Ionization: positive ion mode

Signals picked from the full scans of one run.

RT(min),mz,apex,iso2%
1.64,281.044,1.0e1,-
1.64,118.941,7.6e0,-
1.65,229.160,1.2e1,-
1.66,193.929,8.5e0,-
1.67,121.065,1.7e1,-
1.67,514.119,1.5e1,-
1.73,135.945,1.3e1,-
1.73,229.152,7.1e0,-
1.76,117.935,2.0e1,-
1.76,145.956,1.4e1,-
1.77,275.893,1.1e1,-
1.78,643.176,2.7e1,-
1.79,348.072,1.2e1,-
1.81,323.090,3.0e1,-
1.81,130.965,2.3e1,-
1.81,385.082,1.5e1,-
1.82,643.168,5.5e1,-
1.82,158.960,4.1e1,-
1.82,128.952,2.9e1,-
1.82,514.136,2.6e1,-
1.83,102.093,2.3e1,-
1.83,155.007,1.3e1,-
1.83,145.056,7.1e0,-
1.84,149.031,8.6e0,-
1.84,158.964,4.9e1,-
1.84,158.004,1.2e1,-
1.86,229.158,4.2e1,-
1.87,166.060,4.9e1,-
1.87,205.034,3.3e1,-
1.87,299.078,1.3e1,-
1.87,145.924,7.1e0,-
1.88,298.567,4.3e1,-
1.89,409.078,2.1e1,-
1.89,189.955,2.1e1,-
1.89,155.002,1.2e1,-
1.89,269.567,8.1e0,-
1.89,259.042,1.9e1,-
1.90,159.026,1.5e1,-
1.90,111.015,8.1e0,-
1.93,189.122,2.2e1,-
1.99,241.155,2.3e1,-
2.00,115.962,1.1e1,-
2.01,145.929,1.2e1,-
2.04,116.073,2.2e1,-
2.06,100.506,8.1e0,-
2.09,241.151,1.4e1,-
2.09,143.956,1.0e1,-
2.10,269.112,8.1e0,-
2.11,113.964,4.8e1,-
2.11,129.046,7.1e0,-
2.12,155.002,1.7e1,-
2.13,130.970,3.2e1,-
2.14,139.024,8.1e0,-
2.16,203.141,2.0e1,-
2.16,114.970,1.4e1,-
2.18,145.052,9.6e0,-
2.18,185.945,8.2e0,-
2.19,115.965,1.1e1,-
2.21,102.091,2.1e1,-
2.21,185.983,1.1e1,-
2.22,186.956,2.4e1,-
2.22,481.109,1.8e1,-
2.22,155.005,1.7e1,-
2.26,145.930,1.0e1,-
2.27,323.069,1.3e1,-
2.27,203.140,3.5e1,-
2.27,185.983,1.1e1,-
2.30,303.151,1.0e1,-
2.31,113.965,5.5e1,-
2.31,538.132,3.8e1,-
2.33,128.953,4.2e1,-
2.33,112.016,1.0e1,-
2.33,114.968,1.3e1,-
2.33,159.966,8.1e0,-
2.34,130.967,3.7e1,-
2.34,157.999,1.1e1,-
2.37,115.965,9.1e0,-
2.38,186.959,2.5e1,-
2.38,102.094,2.3e1,-
2.38,155.004,2.7e1,-
2.40,128.952,4.6e1,-
2.40,217.156,3.1e1,-
2.40,145.931,1.6e1,-
2.41,102.090,2.0e1,-
2.41,117.934,8.1e0,-
2.41,201.002,7.1e0,-
2.42,111.017,2.2e1,-
2.42,321.092,1.4e1,-
2.42,143.960,1.3e1,-
2.42,121.086,1.0e1,-
2.43,305.122,2.1e1,-
2.44,158.002,8.5e0,-
2.44,169.049,2.2e1,-
2.48,114.974,1.2e1,-
2.49,112.020,8.1e0,-
2.49,100.508,8.1e0,-
2.52,189.958,2.6e1,-
2.52,180.092,1.3e1,-
2.52,350.997,1.1e1,-
2.53,318.161,1.2e1,-
